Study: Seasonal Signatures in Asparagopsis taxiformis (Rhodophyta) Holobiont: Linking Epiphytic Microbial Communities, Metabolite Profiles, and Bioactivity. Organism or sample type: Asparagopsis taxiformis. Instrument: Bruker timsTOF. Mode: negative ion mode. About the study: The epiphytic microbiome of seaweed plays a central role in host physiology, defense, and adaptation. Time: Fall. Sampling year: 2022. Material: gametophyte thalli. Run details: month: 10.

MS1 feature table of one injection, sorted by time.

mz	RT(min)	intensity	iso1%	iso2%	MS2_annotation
832.3242	10.04	7.3e3	-	-
928.7655	10.04	6.8e3	-	-
750.8991	10.04	6.7e3	-	-
523.3981	10.04	6.6e3	-	-
126.9719	10.04	6.3e3	-	-
551.0399	10.04	5.0e3	-	-
536.2953	10.04	4.8e3	36	-
908.7847	10.07	3.0e4	24	63
946.7582	10.07	6.9e3	23	39
654.9767	10.07	4.7e3	-	-
944.7602	10.10	7.2e3	-	-
505.3539	10.13	7.2e3	-	-
701.5945	10.16	4.9e5	52	20
389.3097	10.16	3.6e5	27	6
375.2940	10.16	1.0e5	28	-
786.6728	10.16	2.2e4	45	-
334.7266	10.16	1.7e4	-	-
332.7285	10.16	1.6e4	-	-
715.6101	10.16	1.4e4	-	-
784.9022	10.16	1.3e4	-	-
729.6260	10.16	1.1e4	53	23
405.2865	10.16	1.1e4	33	-
748.9259	10.16	8.6e3	-	-
326.2707	10.16	8.0e3	28	-
876.8376	10.16	5.8e3	-	-
441.2632	10.16	5.3e3	-	-
625.4324	10.16	5.1e3	-	-
328.2863	10.19	2.2e4	-	-
734.3100	10.19	1.7e4	32	-
749.0193	10.22	2.9e4	-	-
720.2947	10.22	2.3e4	35	-
751.0162	10.22	2.2e4	-	-
735.0035	10.22	1.6e4	-	-
688.9986	10.22	1.5e4	-	-
747.0216	10.22	1.4e4	-	-
690.9952	10.22	1.1e4	-	-
687.0010	10.22	7.8e3	-	-
309.2805	10.26	1.7e4	24	-
451.2936	10.26	1.3e4	-	-
377.2954	10.26	6.4e3	22	-
311.2963	10.28	1.5e4	-	-
407.3170	10.31	8.0e3	-	-
407.3533	10.34	7.3e3	-	-
678.9697	10.34	6.8e3	-	-
676.9714	10.34	6.4e3	-	-
229.0508	10.34	6.0e3	-	-
239.0604	10.36	5.8e3	23	-
655.4222	10.42	5.7e4	42	11
639.4482	10.42	2.1e4	38	-
609.4377	10.42	1.3e4	-	-
297.2805	10.42	9.2e3	-	-
637.4333	10.42	6.0e3	-	-
540.2559	10.46	8.5e3	-	-
554.2720	10.46	7.6e3	-	-
491.3747	10.46	6.8e3	-	-
493.3896	10.49	5.9e3	33	-
475.1849	10.55	1.3e4	-	-
162.8819	10.55	1.0e4	-	-
479.3741	10.55	7.7e3	-	-
840.8415	10.55	5.0e3	-	-
759.5203	10.55	4.9e3	-	-
329.2887	10.58	1.1e5	26	-
668.3185	10.58	4.4e4	30	6
682.3337	10.58	3.6e4	33	6
417.3397	10.58	1.8e4	28	-
477.3588	10.58	1.2e4	30	-
662.3276	10.58	9.7e3	35	-
463.3431	10.58	7.1e3	-	-
648.3123	10.58	6.4e3	-	-
815.5891	10.61	5.0e4	50	15
801.5734	10.61	2.9e4	48	14
791.5443	10.61	1.7e4	46	40
718.3151	10.64	1.0e6	31	5	C38H43F3N7O2S-
704.2995	10.64	4.8e5	32	5
312.2913	10.64	2.4e5	22	3
509.3622	10.64	1.3e5	38	44
677.5500	10.64	1.2e5	-	-
694.2709	10.64	6.9e4	32	36
423.0278	10.64	5.4e4	11	-
653.4614	10.64	3.8e4	42	22
409.0121	10.64	1.3e4	-	-
734.3101	10.64	7.5e3	-	-
328.2858	10.64	6.5e3	-	-
578.2689	10.64	5.0e3	30	-
598.2753	10.68	1.1e4	33	-
611.3300	10.68	8.1e3	-	-
726.2604	10.68	7.1e3	30	41
750.3044	10.68	6.2e3	36	-
196.9020	10.68	5.9e3	-	-
326.2707	10.71	7.4e4	24	-
112.9857	10.71	2.3e4	-	-
282.2808	10.71	1.6e4	20	-
344.2811	10.71	1.6e4	28	-
736.2891	10.71	1.5e4	34	-
769.5476	10.71	9.6e3	42	-
695.4290	10.71	6.5e3	-	-
721.5001	10.71	5.3e3	42	-
409.3121	10.71	5.0e3	-	-
690.5815	10.74	2.3e4	-	-
711.4231	10.74	8.1e3	-	-
732.2948	10.74	7.1e3	39	-
172.9108	10.77	2.9e4	-	-
162.9828	10.77	2.1e4	-	-
534.3030	10.77	7.0e3	-	-
495.3240	10.77	6.6e3	-	-
931.4212	10.77	6.3e3	43	48
481.3045	10.77	5.5e3	28	-
534.1780	10.80	1.2e4	30	78
623.4536	10.80	9.0e3	-	-
336.3276	10.83	7.8e4	24	-
1175.7770	10.83	3.0e4	83	37
396.3487	10.83	2.1e4	27	-
716.6020	10.83	1.3e4	52	47
172.9581	10.83	6.1e3	-	-
473.3856	10.92	4.5e5	36	11
533.4068	10.92	3.4e5	41	14
641.5736	10.92	8.8e4	52	18
533.3524	10.92	6.9e4	43	18
654.3030	10.92	6.4e4	31	5
462.3593	10.92	6.3e4	29	-
239.0780	10.92	4.8e4	16	12
484.3061	10.92	4.3e4	27	-
593.3742	10.92	3.7e4	46	22
680.6202	10.92	1.8e4	46	14
726.6258	10.92	1.0e4	46	17
740.6412	10.92	8.9e3	55	-
705.5936	10.92	7.7e3	-	-
331.2858	10.92	7.6e3	35	-
501.4171	10.92	5.8e3	40	-
737.4702	10.92	5.4e3	59	40
561.4383	10.92	5.1e3	47	-
305.1979	10.95	7.5e4	25	8
679.5491	10.95	6.0e4	42	14
678.5526	10.95	5.7e4	-	-
785.6700	10.95	3.4e4	-	-
100.9337	10.95	3.3e4	-	-
587.3398	10.95	2.3e4	45	50
551.3632	10.95	2.2e4	42	21
365.1645	10.95	1.9e4	33	18
380.7145	10.95	1.2e4	-	-
677.4495	10.95	1.1e4	52	32
505.3902	10.95	1.0e4	37	-
161.1005	10.95	9.3e3	-	-
509.2616	10.95	7.2e3	-	-
115.9208	10.95	6.7e3	-	-
293.1765	10.95	6.4e3	-	-
221.0674	10.95	5.8e3	-	-
725.4399	10.95	5.8e3	45	-
284.2611	10.95	4.7e3	-	-
491.3745	10.95	4.5e3	-	-
617.4828	10.99	1.2e5	52	22
449.2948	10.99	6.9e4	38	-
547.4225	10.99	1.2e4	36	-
720.2970	10.99	1.0e4	28	-
328.2862	10.99	9.4e3	-	-
835.5583	10.99	7.9e3	55	-
549.3837	10.99	6.6e3	50	-
452.0178	10.99	6.3e3	-	-
821.5433	10.99	6.3e3	53	-
466.0337	10.99	5.6e3	-	-
445.3326	10.99	5.4e3	-	-
597.3685	10.99	5.0e3	47	-
519.3911	11.02	3.9e5	38	13
687.5789	11.02	3.5e5	53	-
915.5989	11.02	2.5e5	62	21
493.3901	11.02	2.4e5	33	6
479.3745	11.02	7.2e4	33	-
961.6042	11.02	4.7e4	62	21
662.3277	11.02	4.6e4	32	6
648.3120	11.02	4.3e4	30	5
951.5750	11.02	4.3e4	59	43
668.3185	11.02	3.5e4	32	6
579.3580	11.02	3.1e4	45	19
682.3336	11.02	1.9e4	32	-
913.5834	11.02	1.2e4	56	-
663.4884	11.02	8.2e3	63	28
1033.5338	11.02	7.1e3	-	-
691.5813	11.02	5.9e3	-	-
723.4547	11.02	5.0e3	62	-
187.8771	11.02	4.9e3	-	-
580.3051	11.02	4.9e3	41	-
311.2960	11.05	2.8e4	-	-
831.6755	11.05	8.0e3	70	-
529.4629	11.08	6.8e4	38	9
130.9443	11.08	1.9e4	-	-
158.9393	11.08	1.0e4	-	-
709.4082	11.08	6.1e3	-	-
116.9286	11.10	1.1e6	-	-
117.9287	11.10	1.3e5	-	-
689.5810	11.10	7.1e4	-	-
114.9341	11.10	5.4e4	-	-
118.9270	11.10	3.3e4	-	-
337.3114	11.10	2.2e4	24	-
100.9262	11.10	7.3e3	-	-
242.7904	11.10	6.1e3	-	-
240.7925	11.10	4.8e3	-	-
463.3432	11.13	6.9e3	33	-
623.4530	11.15	2.1e4	44	11
842.4924	11.15	6.0e3	47	45
564.3443	11.15	4.9e3	-	-
434.3089	11.18	3.8e4	24	-
101.9338	11.18	4.9e3	-	-
364.3222	11.20	4.6e3	-	-
878.4694	11.22	7.1e3	50	73
483.3248	11.25	6.7e4	32	33
473.2961	11.25	5.5e4	31	68
437.3193	11.25	9.5e3	-	-
481.3324	11.25	4.5e3	-	-
460.3436	11.28	6.2e4	31	-
282.2807	11.31	1.3e5	20	2
672.2738	11.31	2.9e4	31	-
326.2706	11.31	1.0e4	-	-
686.3091	11.34	6.8e5	30	5
700.3247	11.34	3.6e5	31	6
676.2799	11.34	3.2e4	30	34
516.2886	11.34	2.8e4	31	-
640.3031	11.34	2.0e4	33	-
476.2765	11.34	1.4e4	28	-
496.2827	11.34	1.0e4	31	-
405.0373	11.34	9.9e3	-	-
391.0215	11.34	7.8e3	-	-
556.3014	11.34	7.3e3	29	-
680.3181	11.34	6.8e3	32	-
495.3244	11.34	6.0e3	-	-
332.2970	11.34	5.0e3	-	-
305.0038	11.34	4.6e3	-	-
483.3249	11.42	7.7e4	32	33
497.3405	11.44	1.3e5	33	35
437.3195	11.44	1.6e4	30	33
196.9020	11.47	1.0e4	-	-
236.9164	11.58	1.0e4	-	-
198.8977	11.61	1.3e4	-	-
238.9122	11.61	8.0e3	-	-
174.8875	11.63	5.5e3	-	-
118.9246	11.65	5.0e4	-	-
201.8932	11.65	6.5e3	-	-
119.9246	11.65	5.2e3	-	-
200.8932	11.67	3.6e4	-	-
122.9696	11.67	2.4e4	-	-
216.8542	11.70	1.5e4	-	-
278.8715	11.70	1.4e4	-	-
511.1826	11.70	4.7e3	45	-
276.8751	11.72	4.8e4	-	-
277.8749	11.72	9.9e3	-	-
178.9453	11.72	6.1e3	-	-
137.8920	11.72	5.0e3	-	-
416.8147	11.72	4.9e3	-	-
180.9408	11.72	4.7e3	-	-
134.8948	11.74	1.2e5	-	-
136.8919	11.74	4.2e4	-	-
256.8470	11.74	6.3e3	-	-
135.8949	11.76	1.4e4	-	-
132.9003	11.76	6.6e3	-	-
226.8306	11.78	1.2e4	-	-
138.9106	11.92	5.9e3	-	-
352.8611	11.94	5.2e3	-	-
284.8678	12.05	5.2e3	-	-
178.9032	12.07	5.7e3	-	-
350.8397	12.09	4.8e3	-	-
194.9061	12.11	4.9e4	-	-
244.8752	12.11	9.2e3	-	-
195.9062	12.11	8.4e3	-	-
176.8955	12.16	6.1e3	-	-
612.7977	12.18	5.6e3	-	-
400.8686	12.20	2.4e4	-	-
506.8329	12.20	8.5e3	-	-
456.8044	12.20	4.5e3	-	-
206.9503	12.21	1.3e4	-	-
334.8968	12.23	2.3e4	6	-
228.9323	12.23	1.7e4	-	-
440.8611	12.23	1.2e4	-	-
100.9858	12.26	5.9e3	-	-
312.9148	12.30	1.0e4	-	-
294.9043	12.32	1.6e4	-	-
188.9396	12.33	2.4e4	-	-
144.9756	12.33	6.1e3	-	-
272.8839	12.52	6.0e3	-	-
141.0171	13.14	4.6e3	-	-
239.0782	13.73	3.5e4	17	9
261.0604	13.73	8.2e3	19	-
221.0675	13.73	5.9e3	-	-
301.0525	13.73	4.9e3	-	-
293.1766	13.75	5.1e4	18	-
236.1061	13.75	1.8e4	-	-
221.1548	13.75	1.1e4	-	-
220.1474	13.75	6.3e3	-	-
244.8753	13.84	7.7e3	17	-
178.9033	13.84	5.9e3	-	-
277.1847	13.93	6.1e3	-	-
235.1219	13.95	9.7e3	-	-
221.1550	13.95	6.9e3	-	-
291.2006	13.99	4.5e3	-	-
365.1647	14.34	1.1e4	33	-
389.3097	14.42	1.6e4	-	-
408.2681	14.42	7.8e3	-	-
474.3880	14.42	5.0e3	-	-
329.2888	14.43	1.6e4	-	-
443.2426	14.43	1.0e4	34	-
305.1980	14.45	2.6e4	-	-
136.8920	14.45	5.6e3	-	-
473.3856	14.47	1.4e4	-	-
509.3625	14.48	8.5e3	37	42
390.3127	14.48	4.7e3	-	-
306.1999	14.50	6.3e3	-	-
407.2660	14.52	2.6e4	-	-
533.4070	14.52	7.0e3	48	-
467.2871	14.52	6.3e3	36	-
445.2402	14.52	5.2e3	30	-
677.5503	14.57	6.6e3	50	-
701.5945	14.57	6.3e3	-	-
284.2601	14.57	4.7e3	-	-
690.2842	14.60	1.6e4	-	-
205.1600	14.64	4.5e4	16	-
691.2875	14.66	5.3e3	-	-
134.8948	14.68	1.4e4	-	-
227.2019	14.73	2.3e4	15	-
